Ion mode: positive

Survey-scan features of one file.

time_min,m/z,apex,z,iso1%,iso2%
15.78,249.178,3.1e1,-,-,-
15.79,294.247,1.0e2,-,-,-
15.79,570.495,4.3e1,-,-,-
15.79,804.545,2.7e1,-,-,-
15.80,620.271,5.8e1,-,-,-
15.80,786.479,5.6e1,-,-,-
15.80,262.245,4.1e1,-,-,-
15.80,675.437,3.0e1,-,-,-
15.80,140.979,2.7e1,-,-,-
15.80,270.274,2.5e1,-,-,-
15.80,736.466,3.0e1,-,-,-
15.80,759.566,2.4e1,-,-,-
15.80,797.455,2.3e1,-,-,-
15.81,138.977,2.9e1,-,-,-
15.82,824.534,3.4e1,-,-,-
15.82,737.458,2.8e1,-,-,-
15.83,450.259,2.6e1,-,-,-
15.84,829.488,5.5e1,-,-,-
15.84,763.463,4.1e1,-,-,-
15.84,781.523,3.9e1,-,-,-
15.84,401.285,3.5e1,-,-,-
15.84,808.553,2.4e1,-,-,-
15.85,740.526,5.5e1,-,-,-
15.85,391.279,5.4e1,-,-,-
15.85,472.242,3.9e1,-,-,-
15.85,774.522,3.8e1,-,-,-
15.85,243.883,3.8e1,-,-,-
15.85,149.022,6.4e1,-,-,-
15.85,813.509,6.0e1,-,-,-
15.85,748.485,5.2e1,-,-,-
15.85,773.503,5.1e1,-,-,-
15.85,188.957,3.4e1,-,-,-
15.85,651.405,2.9e1,-,-,-
15.85,399.248,2.8e1,-,-,-
15.85,759.427,2.6e1,-,-,-
15.86,739.538,8.6e1,-,-,-
15.86,714.470,7.3e1,-,-,-
15.86,599.411,6.2e1,-,-,-
15.86,435.285,4.2e1,-,-,-
15.86,634.409,4.1e1,-,-,-
15.86,768.550,3.5e1,-,-,-
15.86,381.237,3.4e1,-,-,-
15.86,245.882,2.6e1,-,-,-
15.86,961.575,2.5e1,-,-,-
15.87,754.518,8.3e1,-,-,-
15.87,742.531,5.2e1,-,-,-
15.87,550.632,3.1e1,-,-,-
15.87,927.239,2.4e1,-,-,-
15.87,614.376,2.4e1,-,-,-
15.88,171.147,2.7e1,-,-,-
15.88,531.378,2.5e1,-,-,-
15.89,283.259,3.1e1,-,-,-
15.90,757.542,6.4e1,-,-,-
15.90,607.292,4.3e1,-,-,-
15.91,638.269,4.2e1,-,-,-
15.91,958.648,3.3e1,-,-,-
15.91,784.558,2.5e1,-,-,-
15.92,911.528,4.9e1,-,-,-
15.92,639.269,4.6e1,-,-,-
15.92,338.273,4.3e1,-,-,-
15.92,665.406,3.5e1,-,-,-
15.92,170.092,3.1e1,-,-,-
15.92,607.280,3.0e1,-,-,-
15.93,352.312,4.6e1,-,-,-
15.93,814.520,2.3e1,-,-,-
15.94,647.390,2.7e1,-,-,-
15.94,371.306,2.7e1,-,-,-
15.94,764.481,2.6e1,-,-,-
15.95,637.265,7.8e1,-,-,-
15.95,316.201,7.6e1,-,-,-
15.95,661.296,5.8e1,-,-,-
15.95,391.278,4.9e1,-,-,-
15.95,955.565,3.9e1,-,-,-
15.96,615.410,1.0e2,-,-,-
15.96,381.240,6.7e1,-,-,-
15.96,352.318,5.8e1,-,-,-
15.96,343.222,4.7e1,-,-,-
15.96,631.392,4.6e1,-,-,-
15.96,382.237,3.5e1,-,-,-
15.96,434.274,2.9e1,-,-,-
15.96,660.283,2.9e1,-,-,-
15.96,138.981,2.4e1,-,-,-
15.96,435.284,9.5e1,-,-,-
15.96,601.420,7.8e1,-,-,-
15.96,316.197,7.7e1,-,-,-
15.96,632.411,3.9e1,-,-,-
15.96,742.523,3.6e1,-,-,-
15.96,221.153,3.6e1,-,-,-
15.96,291.193,3.3e1,-,-,-
15.96,385.239,3.1e1,-,-,-
15.96,695.421,3.0e1,-,-,-
15.96,341.209,2.5e1,-,-,-
15.96,655.388,2.4e1,-,-,-
15.96,251.161,2.3e1,-,-,-
15.97,616.406,8.4e1,-,-,-
15.97,451.278,8.0e1,-,-,-
15.97,650.424,6.8e1,-,-,-
15.97,666.404,5.1e1,-,-,-
15.97,467.272,4.9e1,-,-,-
15.97,866.516,4.3e1,-,-,-
